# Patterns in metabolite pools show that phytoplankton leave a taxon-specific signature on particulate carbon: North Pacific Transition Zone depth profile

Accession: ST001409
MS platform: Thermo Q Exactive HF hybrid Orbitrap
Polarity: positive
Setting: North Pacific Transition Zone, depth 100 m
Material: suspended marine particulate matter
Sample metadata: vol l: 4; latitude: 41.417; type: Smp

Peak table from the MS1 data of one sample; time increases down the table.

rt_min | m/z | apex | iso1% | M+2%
7.48 | 164.093 | 3.2e4 | - | -
7.49 | 187.127 | 1.5e5 | - | -
7.49 | 126.078 | 1.4e5 | - | -
7.49 | 498.147 | 9.5e4 | - | -
7.49 | 158.154 | 8.9e4 | - | -
7.49 | 361.603 | 6.4e4 | - | -
7.49 | 868.343 | 5.8e4 | - | -
7.49 | 299.160 | 5.6e4 | - | -
7.49 | 686.690 | 5.5e4 | - | -
7.49 | 153.139 | 4.5e4 | - | -
7.49 | 581.147 | 4.5e4 | - | -
7.49 | 177.102 | 4.3e4 | - | -
7.49 | 199.181 | 4.0e4 | - | -
7.51 | 113.084 | 6.4e4 | - | -
7.51 | 214.119 | 5.4e4 | - | -
7.51 | 297.160 | 4.9e4 | - | -
7.52 | 129.077 | 8.8e4 | - | -
7.52 | 225.123 | 3.9e4 | - | -
7.54 | 323.175 | 8.6e4 | - | -
7.54 | 176.139 | 7.8e4 | - | -
7.54 | 102.055 | 5.7e4 | - | -
7.54 | 155.054 | 5.4e4 | - | -
7.54 | 336.612 | 5.4e4 | - | -
7.54 | 136.062 | 5.3e4 | - | -
7.54 | 112.062 | 3.7e4 | - | -
7.54 | 158.093 | 3.0e4 | - | -
7.55 | 421.200 | 6.9e4 | - | -
7.55 | 249.123 | 5.3e4 | - | -
7.55 | 114.055 | 4.9e4 | - | -
7.55 | 487.156 | 4.2e4 | - | -
7.57 | 147.977 | 6.1e4 | - | -
7.57 | 196.108 | 5.5e4 | - | -
7.57 | 226.107 | 5.0e4 | - | -
7.57 | 100.059 | 4.5e4 | - | -
7.57 | 717.128 | 3.7e4 | - | -
7.57 | 211.144 | 3.7e4 | - | -
7.57 | 429.279 | 3.5e4 | - | -
7.58 | 91.095 | 5.5e4 | - | -
7.58 | 275.104 | 5.4e4 | - | -
7.58 | 155.118 | 5.3e4 | - | -
7.58 | 91.030 | 4.6e4 | - | -
7.58 | 167.118 | 4.6e4 | - | -
7.58 | 354.051 | 3.5e4 | - | -
7.60 | 107.072 | 1.1e5 | - | -
7.60 | 150.058 | 1.0e5 | - | -
7.60 | 364.165 | 6.6e4 | - | -
7.60 | 408.129 | 4.2e4 | - | -
7.60 | 251.985 | 3.8e4 | - | -
7.60 | 184.108 | 3.7e4 | - | -
7.60 | 136.022 | 3.7e4 | - | -
7.60 | 126.111 | 3.2e4 | - | -
7.62 | 380.174 | 5.3e4 | - | -
7.63 | 279.159 | 6.0e4 | - | -
7.63 | 149.931 | 3.1e4 | - | -
7.65 | 215.103 | 5.1e4 | - | -
7.65 | 199.181 | 4.2e4 | - | -
7.66 | 109.102 | 5.4e4 | - | -
7.66 | 169.109 | 4.8e4 | - | -
7.66 | 95.086 | 4.1e4 | - | -
7.66 | 261.160 | 3.7e4 | - | -
7.66 | 169.072 | 3.5e4 | - | -
7.66 | 394.189 | 3.4e4 | - | -
7.66 | 141.077 | 3.2e4 | - | -
7.66 | 60.056 | 3.0e4 | - | -
7.68 | 152.057 | 1.1e5 | - | -
7.68 | 198.076 | 5.8e4 | - | -
7.68 | 268.104 | 4.8e4 | - | -
7.68 | 190.050 | 4.4e4 | - | -
7.68 | 230.103 | 3.7e4 | - | -
7.68 | 315.043 | 3.2e4 | - | -
7.68 | 624.699 | 2.8e4 | - | -
7.68 | 284.295 | 2.7e4 | - | -
7.69 | 131.162 | 4.8e4 | - | -
7.69 | 172.110 | 4.4e4 | - | -
7.69 | 316.284 | 3.9e4 | - | -
7.69 | 173.092 | 3.9e4 | - | -
7.69 | 93.045 | 3.6e4 | - | -
7.69 | 168.088 | 3.3e4 | - | -
7.71 | 130.050 | 4.6e4 | - | -
7.71 | 155.118 | 4.0e4 | - | -
7.71 | 519.156 | 3.9e4 | - | -
7.71 | 107.086 | 3.8e4 | - | -
7.71 | 222.134 | 3.7e4 | - | -
7.71 | 625.702 | 3.6e4 | - | -
7.71 | 128.107 | 3.3e4 | - | -
7.72 | 195.088 | 7.9e4 | - | -
7.72 | 193.020 | 5.4e4 | - | -
7.72 | 356.938 | 3.4e4 | - | -
7.72 | 256.263 | 3.3e4 | - | -
7.74 | 520.158 | 3.6e4 | - | -
7.74 | 218.129 | 3.2e4 | - | -
7.75 | 222.149 | 4.2e4 | - | -
7.75 | 313.143 | 4.1e4 | - | -
7.75 | 283.165 | 2.7e4 | - | -
7.77 | 140.146 | 3.9e4 | - | -
7.77 | 256.300 | 3.2e4 | - | -
7.78 | 176.092 | 8.9e4 | - | -
7.78 | 142.123 | 4.6e4 | - | -
7.78 | 108.056 | 3.4e4 | - | -
7.78 | 151.062 | 2.9e4 | - | -
7.78 | 158.118 | 2.8e4 | - | -
7.80 | 183.102 | 3.1e4 | - | -
7.81 | 93.138 | 1.3e5 | - | -
7.81 | 227.528 | 4.1e4 | - | -
7.81 | 297.160 | 3.6e4 | - | -
7.81 | 107.050 | 3.2e4 | - | -
7.81 | 85.051 | 3.1e4 | - | -
7.81 | 121.076 | 3.1e4 | - | -
7.81 | 171.084 | 3.0e4 | - | -
7.81 | 206.129 | 2.6e4 | - | -
7.83 | 562.201 | 4.7e4 | - | -
7.83 | 137.130 | 4.3e4 | - | -
7.84 | 196.144 | 4.7e4 | - | -
7.84 | 579.688 | 4.1e4 | - | -
7.84 | 92.131 | 3.9e4 | - | -
7.84 | 336.326 | 3.2e4 | - | -
7.84 | 192.139 | 2.8e4 | - | -
7.86 | 558.694 | 5.0e4 | - | -
7.86 | 529.147 | 3.9e4 | - | -
7.86 | 165.077 | 3.7e4 | - | -
7.86 | 232.138 | 3.7e4 | - | -
7.86 | 124.112 | 3.3e4 | - | -
7.86 | 140.071 | 2.6e4 | - | -
7.87 | 152.071 | 1.0e5 | - | -
7.87 | 498.648 | 4.1e4 | - | -
7.87 | 204.113 | 3.2e4 | - | -
7.89 | 138.136 | 1.5e5 | 18 | -
7.89 | 113.035 | 3.4e4 | - | -
7.89 | 439.211 | 3.3e4 | - | -
7.89 | 164.107 | 3.2e4 | - | -
7.89 | 218.103 | 3.0e4 | - | -
7.90 | 111.075 | 3.5e4 | - | -
7.92 | 133.076 | 4.0e4 | - | -
7.92 | 112.062 | 3.0e4 | - | -
7.93 | 487.656 | 6.0e4 | - | -
7.93 | 592.700 | 5.6e4 | - | -
7.93 | 200.128 | 4.5e4 | - | -
7.93 | 226.108 | 4.0e4 | - | -
7.93 | 180.159 | 2.7e4 | - | -
7.95 | 147.113 | 8.2e4 | - | -
7.95 | 60.056 | 2.9e4 | - | -
7.95 | 161.092 | 2.7e4 | - | -
7.96 | 269.088 | 5.5e4 | - | -
7.96 | 361.603 | 4.3e4 | - | -
7.96 | 169.127 | 3.9e4 | - | -
7.96 | 686.690 | 3.6e4 | - | -
7.98 | 216.124 | 4.9e4 | - | -
7.98 | 122.097 | 4.5e4 | - | -
7.98 | 243.134 | 4.4e4 | - | -
7.98 | 354.051 | 3.9e4 | - | -
7.98 | 615.262 | 3.3e4 | - | -
7.99 | 137.046 | 1.3e5 | - | -
7.99 | 188.071 | 7.1e4 | - | -
7.99 | 446.665 | 4.6e4 | - | -
7.99 | 177.077 | 4.2e4 | - | -
7.99 | 240.171 | 2.8e4 | - | -
8.01 | 208.116 | 1.2e5 | - | -
8.01 | 657.753 | 7.1e4 | - | -
8.01 | 154.061 | 2.9e4 | - | -
8.02 | 91.030 | 4.9e4 | - | -
8.02 | 259.255 | 3.6e4 | - | -
8.02 | 249.185 | 3.4e4 | - | -
8.02 | 150.092 | 3.3e4 | - | -
8.02 | 172.153 | 2.9e4 | - | -
8.04 | 205.097 | 9.4e4 | - | -
8.04 | 672.227 | 3.2e4 | - | -
8.04 | 142.061 | 3.2e4 | - | -
8.05 | 191.089 | 1.0e5 | - | -
8.05 | 186.113 | 5.0e4 | - | -
8.05 | 145.076 | 3.9e4 | - | -
8.05 | 547.816 | 3.3e4 | - | -
8.07 | 211.108 | 4.8e4 | - | -
8.08 | 192.139 | 3.7e4 | - | -
8.08 | 302.138 | 3.5e4 | - | -
8.08 | 253.059 | 3.4e4 | - | -
8.08 | 208.100 | 3.3e4 | - | -
8.08 | 356.938 | 2.8e4 | - | -
8.10 | 275.104 | 5.9e4 | - | -
8.10 | 190.050 | 4.1e4 | - | -
8.10 | 161.096 | 3.9e4 | - | -
8.10 | 869.339 | 3.5e4 | - | -
8.10 | 251.054 | 3.5e4 | - | -
8.11 | 336.326 | 4.1e4 | - | -
8.11 | 442.156 | 4.0e4 | - | -
8.11 | 124.112 | 3.9e4 | - | -
8.11 | 147.931 | 3.4e4 | - | -
8.11 | 354.051 | 3.3e4 | - | -
8.11 | 695.324 | 2.8e4 | - | -
8.13 | 593.200 | 5.2e4 | - | -
8.13 | 313.143 | 4.8e4 | - | -
8.14 | 340.123 | 1.4e5 | - | -
8.14 | 225.123 | 3.9e4 | - | -
8.14 | 579.688 | 3.4e4 | - | -
8.16 | 243.134 | 3.7e4 | - | -
8.16 | 232.138 | 3.2e4 | - | -
8.17 | 578.274 | 1.0e5 | - | -
8.19 | 115.087 | 1.5e5 | - | -
8.19 | 127.062 | 1.5e5 | - | -
8.19 | 131.082 | 1.4e5 | - | -
8.19 | 105.066 | 1.2e5 | - | -
8.19 | 130.134 | 1.2e5 | - | -
8.19 | 145.097 | 1.2e5 | - | -
8.19 | 117.103 | 1.2e5 | - | -
8.19 | 187.144 | 1.1e5 | - | -
8.19 | 176.128 | 1.0e5 | - | -
8.19 | 88.051 | 9.7e4 | - | -
8.19 | 100.040 | 9.3e4 | - | -
8.19 | 152.047 | 8.5e4 | - | -
8.19 | 100.051 | 8.4e4 | - | -
8.19 | 132.077 | 8.2e4 | - | -
8.19 | 89.035 | 8.1e4 | - | -
8.19 | 160.108 | 7.9e4 | - | -
8.19 | 181.097 | 7.7e4 | - | -
8.19 | 270.148 | 7.7e4 | - | -
8.19 | 170.129 | 7.2e4 | - | -
8.19 | 214.127 | 7.0e4 | - | -
8.19 | 347.145 | 6.1e4 | - | -
8.19 | 155.118 | 5.9e4 | - | -
8.19 | 149.100 | 5.9e4 | - | -
8.19 | 114.055 | 5.6e4 | - | -
8.19 | 173.129 | 5.4e4 | - | -
8.19 | 195.113 | 5.3e4 | - | -
8.19 | 159.076 | 5.2e4 | - | -
8.19 | 150.113 | 5.1e4 | - | -
8.19 | 184.108 | 5.0e4 | - | -
8.19 | 100.059 | 5.0e4 | - | -
8.19 | 86.072 | 4.9e4 | - | -
8.19 | 219.124 | 4.5e4 | - | -
8.19 | 161.092 | 4.4e4 | - | -
8.19 | 169.072 | 4.0e4 | - | -
8.19 | 138.091 | 3.9e4 | - | -
8.19 | 179.118 | 3.8e4 | - | -
8.19 | 281.150 | 3.8e4 | - | -
8.19 | 167.118 | 3.6e4 | - | -
8.19 | 122.060 | 3.5e4 | - | -
8.19 | 139.988 | 3.1e4 | - | -
8.19 | 143.154 | 3.1e4 | - | -
8.19 | 121.076 | 3.0e4 | - | -
8.20 | 158.081 | 1.5e5 | - | -
8.20 | 212.033 | 1.4e5 | - | -
8.20 | 455.181 | 4.8e4 | - | -
8.20 | 392.604 | 4.0e4 | - | -
8.20 | 95.086 | 3.5e4 | - | -
8.22 | 461.140 | 1.5e5 | - | -
8.22 | 244.093 | 1.1e5 | - | -
8.22 | 171.084 | 2.6e4 | - | -
8.23 | 423.121 | 4.8e4 | - | -
8.25 | 160.133 | 1.3e5 | - | -
8.25 | 174.103 | 3.2e4 | - | -
8.25 | 97.065 | 2.8e4 | - | -
8.26 | 176.111 | 4.0e4 | - | -
8.26 | 181.127 | 3.6e4 | - | -
8.26 | 332.186 | 3.6e4 | - | -
8.28 | 657.753 | 4.8e4 | - | -
8.28 | 464.141 | 4.5e4 | - | -
8.28 | 128.107 | 4.0e4 | - | -
8.28 | 340.041 | 3.1e4 | - | -
8.28 | 426.182 | 2.8e4 | - | -
8.30 | 453.150 | 7.3e4 | - | -
8.30 | 63.058 | 5.2e4 | - | -
8.30 | 227.530 | 4.7e4 | - | -
8.30 | 558.694 | 4.3e4 | - | -
8.30 | 448.164 | 3.4e4 | - | -
8.31 | 867.341 | 1.3e5 | - | -
8.31 | 105.074 | 8.0e4 | - | -
8.31 | 361.603 | 5.1e4 | - | -
8.31 | 163.087 | 5.0e4 | - | -
8.31 | 603.691 | 4.8e4 | - | -
8.31 | 284.197 | 4.5e4 | - | -
8.31 | 261.160 | 3.9e4 | - | -
8.31 | 356.938 | 3.8e4 | - | -
8.31 | 562.202 | 3.8e4 | - | -
8.31 | 161.096 | 3.4e4 | - | -
8.33 | 138.066 | 1.1e5 | - | -
8.33 | 127.050 | 1.1e5 | - | -
8.33 | 291.069 | 6.7e4 | - | -
8.33 | 100.059 | 3.6e4 | - | -
8.33 | 172.097 | 3.4e4 | - | -
8.33 | 130.106 | 3.4e4 | - | -
8.33 | 177.055 | 3.2e4 | - | -
8.34 | 327.200 | 5.6e4 | - | -
8.34 | 313.996 | 3.9e4 | - | -
8.34 | 216.124 | 3.5e4 | - | -
8.36 | 457.156 | 3.7e4 | - | -
8.37 | 467.147 | 1.6e5 | - | -
8.37 | 498.648 | 5.5e4 | - | -
8.37 | 439.211 | 4.4e4 | - | -
8.37 | 547.700 | 4.3e4 | - | -
8.37 | 120.066 | 4.1e4 | - | -
8.37 | 196.097 | 2.9e4 | - | -
8.39 | 425.178 | 1.5e5 | - | -
8.39 | 363.144 | 1.3e5 | - | -
8.39 | 110.035 | 5.7e4 | - | -
8.39 | 487.157 | 4.8e4 | - | -
8.40 | 176.082 | 4.7e4 | - | -
8.40 | 252.026 | 3.4e4 | - | -
8.42 | 256.059 | 1.5e5 | - | -
8.42 | 190.012 | 8.4e4 | - | -
8.42 | 153.041 | 7.7e4 | - | -
8.42 | 350.612 | 7.1e4 | - | -
8.42 | 200.128 | 6.5e4 | - | -
8.42 | 659.253 | 4.5e4 | - | -
8.42 | 215.065 | 4.1e4 | - | -
8.42 | 407.108 | 3.7e4 | - | -
8.42 | 149.071 | 3.5e4 | - | -
8.42 | 249.123 | 3.4e4 | - | -
8.42 | 212.323 | 3.3e4 | - | -
8.42 | 142.123 | 3.1e4 | - | -
8.42 | 446.865 | 2.8e4 | - | -
8.42 | 211.144 | 2.8e4 | - | -
8.43 | 153.054 | 1.6e5 | - | -
8.43 | 385.127 | 1.5e5 | - | -
8.43 | 456.657 | 7.1e4 | - | -
8.43 | 336.613 | 7.1e4 | - | -
8.43 | 197.115 | 6.2e4 | - | -
8.43 | 290.035 | 5.3e4 | - | -
8.43 | 392.603 | 3.8e4 | - | -
8.43 | 176.118 | 3.2e4 | - | -
8.43 | 281.150 | 2.9e4 | - | -
8.45 | 135.030 | 1.0e5 | - | -
8.45 | 166.975 | 8.1e4 | - | -
8.45 | 146.092 | 7.8e4 | - | -
8.45 | 115.051 | 6.4e4 | - | -
8.45 | 144.113 | 6.2e4 | - | -
8.45 | 325.088 | 5.1e4 | - | -
8.45 | 166.109 | 4.9e4 | - | -
8.45 | 110.080 | 4.7e4 | - | -
8.45 | 169.072 | 4.5e4 | - | -
8.45 | 173.128 | 4.4e4 | - | -
8.45 | 196.021 | 4.2e4 | - | -
8.45 | 156.991 | 4.2e4 | - | -
8.45 | 182.129 | 3.9e4 | - | -
8.45 | 153.139 | 3.7e4 | - | -
8.45 | 144.077 | 3.7e4 | - | -
8.45 | 196.144 | 3.7e4 | - | -
8.45 | 143.118 | 3.2e4 | - | -
8.46 | 198.079 | 1.4e5 | - | -
8.46 | 190.050 | 6.0e4 | - | -
8.46 | 634.271 | 5.3e4 | - | -
8.46 | 154.086 | 4.6e4 | - | -
8.46 | 225.123 | 4.1e4 | - | -
8.48 | 340.165 | 3.6e4 | - | -
8.48 | 202.108 | 3.5e4 | - | -
8.51 | 602.662 | 8.7e4 | - | -
8.51 | 136.062 | 3.8e4 | - | -
8.53 | 549.071 | 1.5e5 | - | -
8.53 | 497.119 | 9.6e4 | - | -
8.53 | 547.073 | 9.6e4 | - | -
8.53 | 212.895 | 8.2e4 | - | -
8.53 | 211.300 | 8.0e4 | - | -
8.53 | 246.134 | 6.6e4 | - | -
8.53 | 758.160 | 6.5e4 | - | -
8.53 | 496.119 | 6.3e4 | - | -
8.53 | 548.074 | 6.2e4 | - | -
8.53 | 139.098 | 5.6e4 | - | -
8.53 | 760.158 | 5.1e4 | - | -
8.53 | 299.160 | 4.9e4 | - | -
8.53 | 93.045 | 4.2e4 | - | -
8.53 | 126.111 | 3.1e4 | - | -
8.53 | 211.866 | 2.7e4 | - | -
8.54 | 275.143 | 7.0e4 | - | -
8.54 | 184.108 | 5.9e4 | - | -
8.54 | 200.103 | 5.7e4 | - | -
8.54 | 354.051 | 3.4e4 | - | -
8.56 | 172.110 | 4.3e4 | - | -
8.56 | 222.149 | 3.8e4 | - | -
8.56 | 138.091 | 3.7e4 | - | -
8.56 | 227.102 | 3.3e4 | - | -
8.57 | 337.983 | 1.1e5 | - | -
8.57 | 335.985 | 8.8e4 | - | -
8.57 | 124.898 | 6.9e4 | - | -
8.57 | 284.197 | 5.1e4 | - | -
8.57 | 586.144 | 4.2e4 | - | -
8.57 | 179.118 | 3.3e4 | - | -
8.59 | 126.895 | 7.8e4 | - | -
8.59 | 165.077 | 4.0e4 | - | -
8.59 | 130.061 | 3.1e4 | - | -
8.59 | 326.160 | 2.8e4 | - | -
8.60 | 148.039 | 5.0e4 | - | -
8.60 | 445.274 | 4.7e4 | - | -
8.60 | 167.118 | 4.3e4 | - | -
8.60 | 317.171 | 4.2e4 | - | -
8.60 | 122.060 | 4.1e4 | - | -
8.60 | 149.071 | 4.0e4 | - | -
8.60 | 226.108 | 3.9e4 | - | -
8.60 | 429.981 | 3.7e4 | - | -
8.60 | 284.295 | 3.5e4 | - | -
8.60 | 336.326 | 3.3e4 | - | -
8.60 | 297.160 | 3.1e4 | - | -
8.60 | 274.274 | 3.0e4 | - | -
8.60 | 111.075 | 2.5e4 | - | -
8.62 | 147.047 | 1.2e5 | - | -
8.62 | 166.050 | 7.1e4 | - | -
8.62 | 177.077 | 3.7e4 | - | -
8.63 | 84.045 | 6.9e4 | - | -
8.63 | 166.061 | 5.5e4 | - | -
8.63 | 313.044 | 3.3e4 | - | -
8.63 | 208.108 | 3.1e4 | - | -
8.63 | 180.159 | 2.9e4 | - | -
8.63 | 198.186 | 2.4e4 | - | -
